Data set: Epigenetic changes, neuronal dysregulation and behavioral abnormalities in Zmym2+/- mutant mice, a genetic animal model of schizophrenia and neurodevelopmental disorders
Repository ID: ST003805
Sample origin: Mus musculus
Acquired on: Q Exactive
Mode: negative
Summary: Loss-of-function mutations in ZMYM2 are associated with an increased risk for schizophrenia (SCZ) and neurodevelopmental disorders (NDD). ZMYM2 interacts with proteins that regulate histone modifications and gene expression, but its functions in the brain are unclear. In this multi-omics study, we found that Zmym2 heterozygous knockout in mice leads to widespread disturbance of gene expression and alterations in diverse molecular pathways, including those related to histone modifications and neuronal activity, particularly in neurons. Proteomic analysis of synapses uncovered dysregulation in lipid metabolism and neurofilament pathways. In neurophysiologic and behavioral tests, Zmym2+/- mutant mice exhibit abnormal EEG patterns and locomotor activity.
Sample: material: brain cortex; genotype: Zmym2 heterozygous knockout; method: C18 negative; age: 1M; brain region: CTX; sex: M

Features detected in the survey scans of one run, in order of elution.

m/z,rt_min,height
358.092,0.75,5.8e5
376.032,0.75,5.6e5
737.161,0.75,4.0e5
805.997,0.75,3.9e5
183.970,0.75,3.2e5
367.135,0.75,3.2e5
472.001,0.76,2.1e6
722.032,0.76,8.3e5
404.130,0.76,5.3e5
80.965,0.76,5.2e5
555.967,0.76,4.1e5
182.976,0.76,3.9e5
353.119,0.76,3.9e5
214.002,0.76,3.2e5
847.046,0.76,3.2e5
221.974,0.76,2.8e6
116.072,0.76,1.1e6
597.016,0.76,8.7e5
771.061,0.76,8.2e5
283.078,0.76,6.6e5
231.098,0.76,5.5e5
149.009,0.76,3.7e5
429.092,0.76,3.3e5
521.032,0.76,1.7e6
140.986,0.76,1.7e6
381.084,0.76,7.3e5
286.041,0.76,7.0e5
167.021,0.76,6.8e5
257.077,0.76,6.6e5
537.006,0.76,6.0e5
782.142,0.76,5.8e5
447.059,0.76,4.9e5
646.047,0.76,4.9e5
738.154,0.76,4.8e5
268.031,0.76,4.2e5
229.046,0.76,4.0e5
432.949,0.76,3.9e5
149.045,0.76,3.7e5
183.015,0.76,3.5e5
304.061,0.76,3.1e5
767.131,0.77,2.5e6
411.095,0.77,1.0e6
657.127,0.77,1.0e6
455.084,0.77,9.7e5
532.112,0.77,8.1e5
825.182,0.77,8.1e5
773.186,0.77,5.9e5
769.129,0.77,5.6e5
700.167,0.77,5.6e5
783.138,0.77,5.5e5
648.171,0.77,5.3e5
373.055,0.77,4.8e5
247.057,0.77,4.7e5
157.036,0.77,4.4e5
348.060,0.77,4.4e5
556.104,0.77,4.1e5
89.024,0.77,2.6e6
142.998,0.77,2.2e6
148.044,0.77,1.8e6
575.152,0.77,1.7e6
376.099,0.77,1.4e6
293.068,0.77,8.3e5
740.083,0.77,5.2e5
523.156,0.77,4.7e5
235.063,0.77,3.9e5
139.984,0.77,3.9e5
429.137,0.77,3.5e5
324.057,0.78,2.8e6
675.178,0.78,2.7e6
236.004,0.78,2.3e6
281.015,0.78,2.2e6
414.126,0.78,1.9e6
367.068,0.78,1.8e6
390.115,0.78,1.5e6
330.068,0.78,1.4e6
404.043,0.78,1.1e6
785.183,0.78,1.0e6
450.139,0.78,9.9e5
279.026,0.78,9.7e5
167.997,0.78,8.9e5
304.078,0.78,7.3e5
615.068,0.78,6.0e5
664.098,0.78,5.7e5
287.008,0.78,5.4e5
453.946,0.78,5.2e5
539.083,0.78,5.1e5
396.018,0.78,4.7e5
389.130,0.78,4.2e5
490.055,0.78,3.4e5
356.083,0.78,3.3e5
414.070,0.78,2.3e6
408.092,0.78,2.1e6
613.138,0.78,2.1e6
471.069,0.78,2.0e6
300.039,0.78,1.8e6
108.020,0.78,1.8e6
279.052,0.78,1.6e6
268.070,0.78,1.5e6
550.164,0.78,1.5e6
136.028,0.78,1.3e6
803.234,0.78,1.3e6
243.956,0.78,1.3e6
272.088,0.78,1.1e6
228.993,0.78,1.0e6
436.108,0.78,1.0e6
298.023,0.78,1.0e6
557.135,0.78,8.9e5
453.073,0.78,8.2e5
357.069,0.78,7.9e5
354.061,0.78,7.8e5
430.043,0.78,7.7e5
403.110,0.78,7.7e5
387.085,0.78,6.8e5
103.004,0.78,6.5e5
239.016,0.78,6.3e5
198.991,0.78,6.2e5
279.038,0.78,6.0e5
189.057,0.78,5.9e5
343.090,0.78,5.7e5
409.979,0.78,5.3e5
265.020,0.78,4.8e5
263.070,0.78,4.8e5
75.008,0.78,4.7e5
342.067,0.78,3.9e5
288.083,0.78,3.2e5
117.928,0.78,3.1e5
289.067,0.79,1.5e6
379.099,0.79,1.3e6
334.045,0.79,1.1e6
283.068,0.79,8.0e5
417.078,0.79,7.9e5
236.023,0.79,7.2e5
152.023,0.79,7.0e5
309.046,0.79,6.8e5
328.931,0.79,6.4e5
314.028,0.79,6.4e5
396.115,0.79,6.0e5
92.025,0.79,6.0e5
490.149,0.79,5.0e5
299.055,0.79,4.6e5
444.057,0.79,3.9e5
296.037,0.79,3.8e5
219.014,0.79,3.7e5
110.025,0.79,3.4e5
200.056,0.79,3.2e5
281.051,0.79,2.7e6
527.102,0.79,2.6e6
333.093,0.79,2.2e6
347.025,0.79,1.8e6
112.988,0.79,1.7e6
263.040,0.79,1.7e6
321.037,0.79,1.6e6
406.018,0.79,1.4e6
795.183,0.79,1.3e6
536.068,0.79,1.2e6
232.051,0.79,1.1e6
273.042,0.79,1.1e6
152.002,0.79,9.8e5
85.029,0.79,9.4e5
366.068,0.79,9.2e5
509.050,0.79,7.7e5
372.104,0.79,7.0e5
83.013,0.79,6.3e5
72.993,0.79,5.9e5
415.102,0.79,5.3e5
105.019,0.79,5.3e5
217.083,0.79,4.1e5
435.054,0.80,2.4e6
428.097,0.80,2.1e6
71.013,0.80,1.7e6
335.042,0.80,1.6e6
503.091,0.80,1.6e6
380.061,0.80,1.5e6
243.966,0.80,1.4e6
566.105,0.80,1.3e6
350.072,0.80,1.0e6
385.069,0.80,9.9e5
483.146,0.80,9.8e5
124.988,0.80,9.4e5
371.070,0.80,8.2e5
414.047,0.80,5.8e5
189.004,0.80,5.1e5
428.057,0.80,5.0e5
456.052,0.80,4.1e5
258.038,0.80,2.6e6
406.065,0.80,2.6e6
111.020,0.80,2.1e6
253.050,0.80,2.0e6
443.074,0.80,2.0e6
317.031,0.80,1.6e6
482.013,0.80,1.5e6
249.003,0.80,1.5e6
321.063,0.80,1.2e6
444.032,0.80,1.1e6
463.027,0.80,1.0e6
290.087,0.80,1.0e6
467.085,0.80,8.5e5
233.007,0.80,7.4e5
364.056,0.80,7.4e5
130.998,0.80,7.1e5
